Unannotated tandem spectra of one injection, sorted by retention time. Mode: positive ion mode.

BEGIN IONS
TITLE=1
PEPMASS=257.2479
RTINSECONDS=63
130.9969 372
133.9836 517
146.9643 525
176.9949 398
183.9141 533
186.9393 372
198.9231 991
199.9941 406
200.9228 999
201.9213 449
204.9420 372
217.9409 398
234.9392 491
236.9406 703
END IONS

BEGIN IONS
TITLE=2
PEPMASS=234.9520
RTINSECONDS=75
123.0790 224
135.9453 237
148.0150 229
157.0164 224
160.9183 224
164.9192 241
167.8362 233
174.9890 288
186.9393 258
198.9271 229
200.9274 229
218.9396 241
225.1315 233
234.9497 999
END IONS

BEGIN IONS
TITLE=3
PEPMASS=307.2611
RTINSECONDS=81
136.0632 420
142.9865 460
152.0492 500
174.9022 450
190.9279 420
222.8750 450
222.9254 629
227.8833 999
234.9485 500
237.8805 420
245.9350 500
264.9023 450
286.9344 430
290.9034 430
END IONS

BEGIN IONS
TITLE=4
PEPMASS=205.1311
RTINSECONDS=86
113.9625 485
118.0627 386
120.9523 465
132.0771 445
134.9637 445
134.9937 435
138.9660 435
147.9690 455
153.9633 465
154.9570 524
156.9708 999
174.9854 574
184.9683 574
196.9354 406
END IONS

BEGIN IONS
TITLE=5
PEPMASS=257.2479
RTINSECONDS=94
112.0302 555
128.9507 577
134.9453 588
152.9630 555
161.9747 644
176.0035 522
176.9812 555
177.9456 577
182.9874 611
198.0089 566
200.9415 588
218.9316 999
236.9427 966
252.9482 799
END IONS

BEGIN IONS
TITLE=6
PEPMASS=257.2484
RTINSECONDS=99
97.8966 241
134.9453 226
152.8868 216
152.9556 246
156.9690 246
158.9262 226
175.1496 226
216.9309 296
217.9201 246
219.9421 251
234.9354 381
236.7493 221
236.9439 999
252.9561 447
END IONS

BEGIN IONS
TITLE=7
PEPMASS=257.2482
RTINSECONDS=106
53.9514 431
130.9980 526
136.0355 526
138.9577 558
197.9217 704
199.9190 599
200.9460 431
212.9176 547
216.9170 515
216.9433 452
219.9211 421
234.9413 452
236.9458 999
254.9637 558
END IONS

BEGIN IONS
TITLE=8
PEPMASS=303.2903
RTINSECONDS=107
117.9978 476
157.0112 430
164.9267 541
194.9280 392
201.9490 467
213.9249 345
216.8936 420
227.8790 383
234.9041 458
245.8931 999
251.9158 439
255.8837 373
263.9028 700
264.9037 607
END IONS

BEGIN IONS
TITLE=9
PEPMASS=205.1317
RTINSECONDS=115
100.9563 421
101.0463 392
108.9400 431
120.9498 999
121.9779 441
122.9728 637
124.9725 460
126.9570 490
133.0088 421
138.9658 862
138.9904 450
156.9725 539
169.9890 392
174.9833 960
END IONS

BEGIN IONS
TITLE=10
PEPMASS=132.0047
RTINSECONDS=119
105.0725 538
115.9693 659
116.9330 999
END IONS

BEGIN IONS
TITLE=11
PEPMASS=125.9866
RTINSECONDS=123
116.9307 999
END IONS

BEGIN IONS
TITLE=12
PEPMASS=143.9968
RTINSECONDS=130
88.9521 708
97.9891 749
116.9335 652
122.9533 222
124.9756 999
133.9821 888
134.9420 652
138.9462 541
END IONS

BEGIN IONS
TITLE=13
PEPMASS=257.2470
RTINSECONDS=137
133.9130 500
156.9714 814
174.9547 527
184.9629 555
192.9614 546
198.9161 759
201.9210 583
212.9216 934
216.9315 583
234.9369 999
236.9475 564
238.9453 518
252.9575 518
254.9676 833
END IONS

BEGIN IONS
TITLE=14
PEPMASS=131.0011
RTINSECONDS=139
116.9297 999
END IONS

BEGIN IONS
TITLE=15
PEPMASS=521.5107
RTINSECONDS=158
207.9943 519
312.9560 471
381.9359 537
386.4699 500
396.2515 509
416.9283 575
432.8471 519
438.3432 471
443.0070 565
444.4650 481
456.8573 519
498.5363 584
507.4984 999
508.4907 650
END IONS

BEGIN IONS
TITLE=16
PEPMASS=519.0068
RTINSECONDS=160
126.9729 540
318.8524 489
352.8795 489
429.1638 520
433.4787 530
443.4968 520
451.4863 999
474.1763 550
480.4763 530
498.4836 510
507.5038 999
507.5652 489
507.9999 601
510.9989 489
END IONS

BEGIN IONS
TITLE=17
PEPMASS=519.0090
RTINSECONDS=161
320.0575 474
356.8810 463
395.4866 814
419.4173 556
425.8327 598
442.4894 525
442.6553 536
451.4961 999
463.1835 453
465.8541 598
498.4822 566
498.9982 659
507.4977 618
507.5428 494
END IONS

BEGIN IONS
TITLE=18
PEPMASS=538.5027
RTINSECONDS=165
139.0704 375
330.3840 375
360.3653 343
395.4839 356
439.8104 350
442.4901 337
444.0920 325
446.8563 568
451.4937 356
489.4904 437
498.4921 705
498.9958 705
507.4971 999
516.5037 381
END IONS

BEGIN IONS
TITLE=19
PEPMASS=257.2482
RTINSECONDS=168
105.8731 420
142.0319 420
156.9751 448
158.9762 486
159.1167 439
170.9657 495
177.9109 420
187.9166 504
191.9487 476
200.9236 999
212.0121 420
218.9313 411
234.9492 560
234.9804 570
END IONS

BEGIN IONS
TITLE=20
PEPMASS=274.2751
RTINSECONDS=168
98.9838 455
115.0543 410
115.9606 375
128.0464 401
140.9153 410
165.9243 401
192.9780 419
212.9225 776
216.9405 526
220.9578 401
234.9072 392
234.9567 999
236.9541 419
260.9225 384
END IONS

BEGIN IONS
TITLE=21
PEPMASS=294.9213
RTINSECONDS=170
118.0431 125
127.0692 151
136.0595 999
137.0663 302
158.9260 246
177.0020 194
207.0458 145
237.1377 158
257.9665 214
263.9317 243
269.9146 155
277.9029 148
291.9182 145
293.1497 141
END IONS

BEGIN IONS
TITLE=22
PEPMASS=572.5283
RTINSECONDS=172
131.0002 574
359.8289 521
438.8300 404
466.8115 404
474.9948 404
480.2849 531
482.4756 553
492.8317 414
498.4780 468
514.7776 414
526.4908 999
526.9199 414
528.4871 404
535.5520 595
END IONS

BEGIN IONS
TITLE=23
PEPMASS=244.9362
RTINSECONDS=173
158.9459 589
169.0800 442
170.0146 379
178.9442 641
183.1026 494
185.0401 620
186.9171 452
187.1184 410
200.0539 494
207.9923 505
221.9283 452
222.9309 536
225.9912 999
228.1903 526
END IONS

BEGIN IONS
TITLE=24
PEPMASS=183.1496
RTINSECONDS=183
97.9572 738
97.9889 404
98.9777 309
100.9544 365
106.9636 761
115.9659 555
120.9548 452
124.9729 999
133.9822 936
138.9811 341
142.9811 452
156.9724 333
173.0157 317
173.9703 491
END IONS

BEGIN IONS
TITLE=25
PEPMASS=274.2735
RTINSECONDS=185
55.0718 541
139.0749 635
166.9968 500
185.0916 583
198.9317 635
202.8969 500
205.1269 531
205.9653 603
214.9149 593
216.9396 531
216.9612 541
234.9486 999
252.9603 593
256.2590 583
END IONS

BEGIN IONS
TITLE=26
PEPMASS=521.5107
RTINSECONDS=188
340.9074 514
368.9529 663
395.4812 574
420.9140 554
424.4811 564
433.4725 514
433.9945 524
442.4808 524
451.4908 564
452.4978 643
480.4806 989
498.9765 504
507.4943 999
508.0119 772
END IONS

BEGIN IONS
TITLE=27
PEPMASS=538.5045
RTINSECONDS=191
141.0877 414
395.4837 554
466.8735 632
478.7740 453
480.4958 382
481.5067 437
486.8065 445
489.4798 788
498.4962 999
498.9893 390
503.7412 390
507.4970 445
507.9996 421
508.4842 421
END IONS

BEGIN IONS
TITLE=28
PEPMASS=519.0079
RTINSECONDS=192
329.9756 315
353.9154 369
377.8849 429
395.4840 838
404.4897 396
424.4710 355
442.4799 349
451.4916 617
480.4731 369
489.9936 335
498.4912 999
498.5898 355
507.5032 543
508.0053 355
END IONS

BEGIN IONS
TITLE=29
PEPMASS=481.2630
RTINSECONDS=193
151.1186 149
276.1222 112
299.0813 107
302.0467 97
332.8651 132
349.3428 151
370.3447 136
378.8637 97
381.1707 107
383.3639 122
387.8437 127
419.7761 97
443.1579 102
481.2592 999
END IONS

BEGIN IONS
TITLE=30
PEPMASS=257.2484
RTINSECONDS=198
133.9857 446
158.9637 392
160.9586 392
167.0151 518
187.0997 446
196.9438 410
199.9164 419
200.9470 455
204.9051 482
205.2298 419
206.9315 464
218.9359 401
234.9402 999
254.9539 428
END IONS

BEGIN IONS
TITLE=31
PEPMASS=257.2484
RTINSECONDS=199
108.9590 313
138.0170 395
149.0379 395
165.9117 373
180.9750 328
198.9163 313
199.9202 350
200.9454 462
208.9421 365
216.9322 552
236.9475 999
248.9448 380
252.9448 492
254.9557 313
END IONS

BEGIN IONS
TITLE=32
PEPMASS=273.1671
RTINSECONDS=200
127.0688 266
131.0036 266
135.1186 323
140.9226 300
153.9560 260
170.9633 260
192.0372 306
198.9273 271
201.0007 300
201.9097 352
212.9212 260
232.8513 300
234.9496 999
248.9355 294
END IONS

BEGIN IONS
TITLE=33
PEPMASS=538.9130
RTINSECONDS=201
395.4803 379
424.4677 436
433.4686 326
442.5179 252
446.3125 258
451.4930 294
451.9904 247
452.9720 252
480.4827 683
489.4906 273
498.4943 999
498.9952 368
507.4914 810
508.0015 247
END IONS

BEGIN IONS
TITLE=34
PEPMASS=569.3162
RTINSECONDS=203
153.8967 416
169.0985 398
173.0762 398
231.0639 407
241.0654 398
275.9835 500
363.9727 351
383.3056 342
403.8500 389
410.9719 435
454.8574 638
466.7694 351
522.8289 518
569.3175 999
END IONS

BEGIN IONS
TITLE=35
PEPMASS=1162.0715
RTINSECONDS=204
120.8495 160
181.0451 165
238.1068 189
241.0668 999
242.0671 369
586.0226 116
594.3091 194
642.3183 189
823.6601 121
919.7177 175
943.9864 141
945.0120 141
976.5577 121
1013.6050 155
END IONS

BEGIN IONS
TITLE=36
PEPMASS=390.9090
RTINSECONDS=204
149.0209 999
197.0974 385
221.9258 358
254.8763 467
257.0880 348
268.8762 385
280.1192 376
309.1537 367
309.8605 431
314.8732 376
318.8563 358
354.8815 449
359.1846 348
364.0865 403
END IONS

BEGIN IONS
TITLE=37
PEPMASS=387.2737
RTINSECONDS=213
60.9786 50
163.0318 56
178.1196 445
179.1387 57
182.0736 47
205.1301 999
206.1355 176
215.8873 48
223.1435 45
260.9130 53
275.9735 43
283.8733 47
335.3700 50
354.8777 49
END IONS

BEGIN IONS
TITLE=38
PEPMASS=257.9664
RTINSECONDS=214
131.1029 313
149.0140 307
156.1327 277
162.9353 307
179.0615 367
181.9824 301
188.0246 319
198.9339 668
211.1270 295
213.0067 319
234.9482 457
236.9491 897
252.9476 999
255.9411 307
END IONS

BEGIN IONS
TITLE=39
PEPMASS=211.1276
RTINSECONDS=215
97.9551 710
106.9400 611
106.9643 644
115.9689 710
122.9487 555
124.9705 577
133.9604 555
138.9636 999
140.9597 555
142.9650 555
143.9441 599
152.9520 555
174.9861 833
179.9862 655
END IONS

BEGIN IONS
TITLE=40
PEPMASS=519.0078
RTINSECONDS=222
125.0484 272
362.4147 356
420.4162 335
424.4736 272
424.9921 298
430.8304 282
442.4811 288
442.6598 319
448.3651 335
451.4888 497
451.9943 314
498.4885 696
507.5002 999
516.9966 282
END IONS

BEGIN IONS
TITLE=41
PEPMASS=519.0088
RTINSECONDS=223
218.2052 490
280.8887 500
388.8748 471
393.9233 451
395.4772 999
403.8021 471
442.4861 845
452.0036 471
480.4821 692
480.5169 663
489.7913 519
498.4940 845
505.0953 451
507.5022 519
END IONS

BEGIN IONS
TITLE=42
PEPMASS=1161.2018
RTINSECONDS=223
48.0647 59
49.9596 85
84.9831 59
236.1589 71
239.1546 75
240.1920 999
241.1887 154
241.2156 111
843.7139 69
913.6116 103
931.5480 63
979.0768 103
1026.9658 63
1078.4135 57
END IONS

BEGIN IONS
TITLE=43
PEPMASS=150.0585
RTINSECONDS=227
108.0783 532
116.9307 402
116.9673 423
133.9718 445
134.9412 999
END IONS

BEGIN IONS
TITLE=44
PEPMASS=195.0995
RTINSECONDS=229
113.0428 441
116.9651 519
120.9544 651
121.0791 356
134.9405 356
138.9496 635
151.9682 519
152.9480 410
156.9700 999
159.9809 349
160.9130 356
172.1353 418
174.9754 705
192.8923 364
END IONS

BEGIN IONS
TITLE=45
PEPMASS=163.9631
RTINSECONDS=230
97.9299 226
99.0115 360
116.9372 280
122.0157 253
123.0877 127
124.9743 340
133.9802 999
134.9801 340
140.0313 353
142.9808 693
144.0587 67
144.1231 146
148.0197 293
154.9519 120
END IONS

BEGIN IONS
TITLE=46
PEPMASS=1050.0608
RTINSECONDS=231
104.8666 321
127.0670 431
129.0521 999
786.2599 284
857.0998 293
865.6341 477
867.6190 284
879.6824 220
911.1837 284
943.9848 348
946.9774 348
952.5591 367
974.5939 202
982.6078 257
END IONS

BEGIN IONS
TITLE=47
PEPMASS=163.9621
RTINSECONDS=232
100.9325 423
100.9724 423
104.0068 432
106.9605 414
113.9985 801
121.0244 585
122.0176 864
132.0061 495
132.0747 558
133.9810 999
134.9820 468
139.0328 459
153.0267 477
163.9629 549
END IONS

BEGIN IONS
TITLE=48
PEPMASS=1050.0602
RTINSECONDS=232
49.9539 204
53.9777 415
126.0288 302
127.0737 317
129.0523 999
130.0527 429
688.6843 155
705.0869 211
732.6613 190
768.7953 190
858.1187 225
863.8264 267
891.7871 324
905.5424 218
END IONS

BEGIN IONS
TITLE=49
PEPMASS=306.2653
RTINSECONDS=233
46.0159 240
102.0918 299
132.1021 454
146.1178 283
149.0936 262
158.9261 262
192.0976 267
200.2145 267
231.0577 256
244.2240 999
245.2301 604
248.9352 305
249.9247 278
266.9489 240
END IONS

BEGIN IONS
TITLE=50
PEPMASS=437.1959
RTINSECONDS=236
137.9725 320
214.9093 347
237.9226 353
238.8838 340
295.9284 347
323.8405 360
336.3541 380
357.8738 496
370.8822 320
379.2896 320
385.4345 401
385.8993 320
395.2149 435
437.1931 999
END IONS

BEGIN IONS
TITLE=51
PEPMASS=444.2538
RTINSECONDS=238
104.1062 357
134.0893 344
141.0482 999
141.0712 571
142.0515 324
185.0339 519
201.9575 331
207.1775 350
250.9476 396
329.8706 331
354.8924 318
355.2072 324
360.2481 331
371.1947 324
END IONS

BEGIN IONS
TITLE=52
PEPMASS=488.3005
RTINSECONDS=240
102.0525 664
240.9107 256
242.9401 329
314.8588 280
321.3219 341
327.9804 268
336.9268 360
359.1917 274
368.8832 292
382.1262 323
411.8387 286
420.8359 408
428.8533 274
488.3006 999
END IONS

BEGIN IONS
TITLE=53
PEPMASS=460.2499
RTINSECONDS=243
102.0538 999
127.0298 368
141.0461 431
199.0622 328
216.9727 376
228.9101 352
260.0236 336
311.8836 440
321.8820 440
343.8107 408
366.9152 376
388.9135 480
393.9781 440
411.2053 360
END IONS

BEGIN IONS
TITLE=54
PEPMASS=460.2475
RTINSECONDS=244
102.0560 999
141.0476 318
149.0110 380
272.8627 333
291.8912 395
313.2164 294
353.3953 449
358.4008 387
369.8625 310
388.8835 349
394.1203 349
416.8511 356
431.8504 318
432.8140 418
END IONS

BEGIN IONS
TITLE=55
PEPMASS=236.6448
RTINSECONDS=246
116.9307 533
121.0988 533
130.9993 644
140.0313 566
149.0062 621
168.9509 577
177.0126 999
184.9726 644
185.0288 533
191.9432 577
197.0190 699
198.9285 733
214.0093 766
217.9348 821
END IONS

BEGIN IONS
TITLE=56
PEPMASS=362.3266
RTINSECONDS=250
128.0398 479
146.1181 614
189.0391 479
192.1391 468
230.9400 468
252.1023 427
262.9055 510
263.1475 552
298.2702 489
300.2874 999
301.2938 437
314.8909 874
328.9252 500
329.8996 624
END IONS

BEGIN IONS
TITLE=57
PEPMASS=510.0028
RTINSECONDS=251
160.0086 861
227.1831 878
241.0375 792
255.0985 861
349.9118 758
370.8731 809
384.6501 844
389.9068 999
399.3776 896
400.8337 775
403.2265 792
414.0935 775
432.3922 775
451.2334 844
END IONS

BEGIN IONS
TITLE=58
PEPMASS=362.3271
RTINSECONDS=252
102.0928 389
109.0960 343
130.0982 374
132.1022 351
159.1017 435
240.9109 359
256.2622 343
259.9468 351
286.9478 328
292.9048 328
300.2871 999
305.1935 351
330.8758 435
335.1588 366
END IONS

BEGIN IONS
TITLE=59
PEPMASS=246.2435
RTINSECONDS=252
95.0619 819
137.0606 737
152.9556 737
181.9181 868
182.9523 917
185.9019 917
194.9115 950
198.9194 868
199.0400 770
214.9299 999
223.9244 835
226.9855 802
230.9370 802
244.2070 770
END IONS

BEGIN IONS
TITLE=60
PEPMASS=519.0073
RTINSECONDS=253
166.0911 508
395.4779 812
424.4676 500
433.4809 571
441.0587 446
442.4890 999
443.4806 446
451.5032 553
480.4764 749
498.4946 945
498.9721 473
506.0031 500
507.4948 446
508.0005 820
END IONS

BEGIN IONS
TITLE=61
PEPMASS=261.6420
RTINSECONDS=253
103.1365 403
142.9889 487
143.9848 504
149.0144 395
178.1260 453
200.1669 562
200.9837 495
213.9193 562
213.9397 403
222.9789 537
226.9248 772
230.9340 437
234.9493 437
236.9460 999
END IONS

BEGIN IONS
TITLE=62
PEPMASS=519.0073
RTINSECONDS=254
140.1140 300
197.0222 286
297.1859 386
354.9305 320
383.2904 340
385.8687 346
424.4638 306
424.9638 293
440.8377 360
451.4883 999
493.2974 306
498.5150 380
507.4870 460
516.9972 326
END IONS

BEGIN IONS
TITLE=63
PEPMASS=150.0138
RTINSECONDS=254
104.0070 403
106.0637 298
108.0932 394
116.9310 355
118.0650 269
122.0156 346
133.0758 307
134.0964 442
134.9430 999
135.1488 48
END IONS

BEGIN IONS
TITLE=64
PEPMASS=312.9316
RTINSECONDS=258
115.0396 389
120.8868 433
168.1404 424
214.9155 398
220.9315 407
222.1779 407
247.0594 424
256.8969 460
260.9197 460
266.9784 389
267.8989 433
276.9117 787
294.9154 530
312.9272 999
END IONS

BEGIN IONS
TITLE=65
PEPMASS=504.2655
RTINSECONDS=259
130.9983 500
254.1404 427
275.1352 479
329.8893 666
368.8806 427
379.9567 448
387.2295 437
388.2360 437
407.2991 510
463.8524 531
470.1664 489
470.8524 739
489.2591 416
504.2725 999
END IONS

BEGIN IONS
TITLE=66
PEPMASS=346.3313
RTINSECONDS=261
143.9418 282
221.9968 256
231.0699 256
234.8982 275
237.9350 340
239.9241 346
246.9935 269
281.1087 282
284.2887 999
285.2321 269
292.8436 295
310.9923 295
344.1799 263
346.3346 275
END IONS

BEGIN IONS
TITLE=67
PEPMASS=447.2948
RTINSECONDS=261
130.1754 145
137.0443 134
253.1455 170
269.0980 137
278.9453 142
283.9236 137
306.2578 167
328.3698 164
343.8847 156
359.0526 134
380.1889 145
417.8509 137
436.1392 126
447.2937 999
END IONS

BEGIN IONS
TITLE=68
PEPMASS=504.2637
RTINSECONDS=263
215.1399 233
321.0265 223
333.3625 304
336.8287 223
339.2312 217
342.9081 223
352.3196 217
352.8798 239
389.9188 228
399.2029 233
405.2422 239
444.8770 239
476.2797 266
504.2602 999
END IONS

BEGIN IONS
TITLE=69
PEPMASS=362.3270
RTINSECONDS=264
102.0929 356
146.1240 363
153.9560 356
207.0604 356
238.2533 376
256.2623 643
257.9595 397
258.2784 356
274.2707 609
297.8720 397
299.1366 322
300.2893 999
300.8970 335
301.2917 835
END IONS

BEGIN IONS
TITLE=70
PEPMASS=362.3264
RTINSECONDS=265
125.9487 259
146.1214 239
181.9772 298
194.9894 239
228.0867 229
254.8765 313
256.2608 418
257.2732 273
274.2642 253
289.6837 353
300.2858 999
308.9057 229
327.9054 219
344.3198 224
END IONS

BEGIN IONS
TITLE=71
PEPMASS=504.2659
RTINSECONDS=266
281.9666 874
341.1427 827
352.8501 702
359.2452 999
360.3771 952
363.1841 609
371.3410 640
374.1673 655
382.3486 609
392.8426 811
398.1469 686
421.2490 593
450.9002 593
466.8514 640
END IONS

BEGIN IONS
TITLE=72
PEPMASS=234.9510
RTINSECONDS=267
115.0118 405
124.9729 348
133.0161 322
150.9623 322
167.0229 285
170.9607 322
173.0370 291
174.0957 322
176.9785 297
185.0389 303
186.9937 322
198.9338 797
218.9404 373
234.9502 999
END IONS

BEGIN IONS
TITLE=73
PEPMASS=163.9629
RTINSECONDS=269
106.9627 582
120.0288 483
123.1033 538
124.0784 571
124.9732 505
129.0591 593
132.0109 494
133.0006 516
133.9799 724
134.9442 999
140.0315 856
142.9842 571
148.0174 571
158.9613 582
END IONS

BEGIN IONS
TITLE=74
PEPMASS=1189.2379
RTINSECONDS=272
186.0536 121
214.8889 96
266.7408 87
268.2224 999
268.2619 199
269.2268 199
270.0089 116
928.0598 94
934.6213 112
958.1227 118
968.0851 107
993.8372 103
1053.5609 110
1096.4951 98
END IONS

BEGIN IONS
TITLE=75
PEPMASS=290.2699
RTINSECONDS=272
88.0763 82
102.0900 288
103.0887 138
112.9879 95
132.1023 97
133.1054 95
190.1261 102
198.1122 88
228.2302 999
229.2309 349
242.2475 109
246.9402 91
272.2568 143
290.2711 188
END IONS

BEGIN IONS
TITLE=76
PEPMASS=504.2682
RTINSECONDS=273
139.0328 353
302.8699 346
316.3359 500
352.8720 415
369.3806 392
390.3703 392
402.2326 507
402.8511 361
428.8577 369
440.1231 384
446.8626 538
447.0560 423
465.3951 423
504.2608 999
END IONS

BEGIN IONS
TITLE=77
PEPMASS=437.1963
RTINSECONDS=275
209.7534 290
250.8751 342
295.2000 277
320.8586 277
331.2050 303
335.9091 277
345.8347 271
348.0723 284
363.8471 354
378.8684 438
396.1959 335
417.8505 290
418.8594 297
437.1914 999
END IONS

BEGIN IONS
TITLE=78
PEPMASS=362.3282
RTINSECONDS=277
132.0987 140
146.1189 240
212.2582 140
245.8349 140
255.0538 154
255.9249 140
256.2622 409
257.2660 156
282.1297 167
289.9133 156
300.2873 999
302.2954 172
322.9175 148
362.3282 213
END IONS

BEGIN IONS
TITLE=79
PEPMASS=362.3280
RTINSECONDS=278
122.0571 172
137.9327 152
170.9240 181
224.9580 155
238.2585 233
256.2620 635
269.9075 172
279.8693 207
299.2565 169
300.2241 149
300.2898 999
301.2932 373
302.8524 152
362.3232 500
END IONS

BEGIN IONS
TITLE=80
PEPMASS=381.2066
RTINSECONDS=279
107.0860 251
122.1077 162
129.0928 159
185.0727 156
195.1168 216
196.2048 999
197.2042 200
272.2551 430
273.2638 156
275.8708 207
317.2927 175
329.8814 188
331.2122 369
379.3217 169
END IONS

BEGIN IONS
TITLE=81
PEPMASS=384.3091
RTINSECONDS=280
105.0704 292
137.1048 226
151.1186 270
204.1484 276
205.8085 281
206.0882 248
213.0763 270
260.9289 248
274.0339 237
310.8905 260
313.2104 243
314.8801 232
344.1502 287
384.3056 999
END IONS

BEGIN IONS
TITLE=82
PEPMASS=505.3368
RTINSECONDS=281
103.0274 78
139.0352 62
271.2360 59
323.1502 54
325.1986 59
340.2796 86
344.2647 54
357.3661 54
377.1351 54
378.0821 62
402.9351 64
426.8022 56
488.2867 58
505.3347 999
END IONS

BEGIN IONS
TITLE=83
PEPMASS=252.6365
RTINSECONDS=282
102.0928 276
109.9974 213
147.0895 168
163.9063 189
182.1031 203
185.0512 175
194.9058 196
203.1125 178
215.7645 220
216.9435 265
218.0876 238
234.9524 999
236.9440 213
238.9146 203
END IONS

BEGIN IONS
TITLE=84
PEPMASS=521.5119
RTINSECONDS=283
251.1304 250
340.2722 255
354.9225 250
370.9420 297
395.4851 489
396.9828 265
424.4665 255
451.4934 390
460.5037 255
461.1569 260
477.1436 291
480.4678 286
498.4915 999
502.2479 265
END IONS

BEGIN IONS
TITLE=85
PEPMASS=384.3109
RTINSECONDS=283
145.0415 859
158.0572 438
161.0393 495
161.1024 471
197.1168 388
227.0872 479
269.9305 528
313.2040 396
318.1426 528
326.9656 462
364.3748 413
364.9218 429
371.8619 438
384.3097 999
END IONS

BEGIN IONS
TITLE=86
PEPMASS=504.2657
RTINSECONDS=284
72.9435 44
252.8006 45
265.1904 48
318.2278 55
339.2676 49
368.8839 51
370.1265 49
393.1970 46
406.2957 51
445.2538 48
486.2497 130
486.8022 44
488.3010 65
504.2632 999
END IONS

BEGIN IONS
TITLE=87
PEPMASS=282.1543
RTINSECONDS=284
114.0920 675
139.1126 702
145.0979 999
147.1154 851
170.1838 770
187.2166 837
206.0597 864
208.0976 823
220.2045 797
222.1153 837
229.1389 756
233.1152 810
244.1260 823
262.1496 810
END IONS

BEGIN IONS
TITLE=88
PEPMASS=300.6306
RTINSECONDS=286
106.0833 414
107.0902 392
170.8668 333
174.0718 328
212.1016 370
220.8306 328
222.1378 338
235.1245 736
241.1270 349
244.1299 999
253.1348 591
263.1343 344
284.2943 467
285.2941 435
END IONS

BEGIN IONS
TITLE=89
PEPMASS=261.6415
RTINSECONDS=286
107.0826 999
144.0872 586
145.0965 620
183.1189 700
199.1632 597
200.1047 655
214.9355 586
223.7723 597
224.1205 655
225.9346 666
227.9361 609
229.2506 586
234.9498 643
244.0854 632
END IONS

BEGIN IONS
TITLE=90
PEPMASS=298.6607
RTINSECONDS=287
95.9949 494
97.0638 537
119.0805 569
121.0988 537
146.0636 537
200.1187 666
208.0974 612
231.1453 601
235.1232 709
244.1241 634
257.2439 569
278.9052 548
281.1518 601
284.2942 999
END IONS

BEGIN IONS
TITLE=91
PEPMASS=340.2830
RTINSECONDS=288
110.9716 473
141.0428 431
144.9122 473
189.1237 810
201.0845 452
206.9085 610
242.9254 568
246.8965 515
247.9445 620
270.9281 442
274.8907 473
281.9028 547
309.8953 442
340.2787 999
END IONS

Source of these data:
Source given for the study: Bryozoan and Tunicates
Mass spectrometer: maXis
Study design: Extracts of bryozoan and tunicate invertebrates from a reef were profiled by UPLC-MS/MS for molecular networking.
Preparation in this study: Invertebrate extracts analysed by UPLC-MS/MS on a maXis instrument.
Material: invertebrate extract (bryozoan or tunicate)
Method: UPLC-MS/MS, maXis
Title: Moorea Reef Invertebrate Interactions UPLC MS/MS
Repository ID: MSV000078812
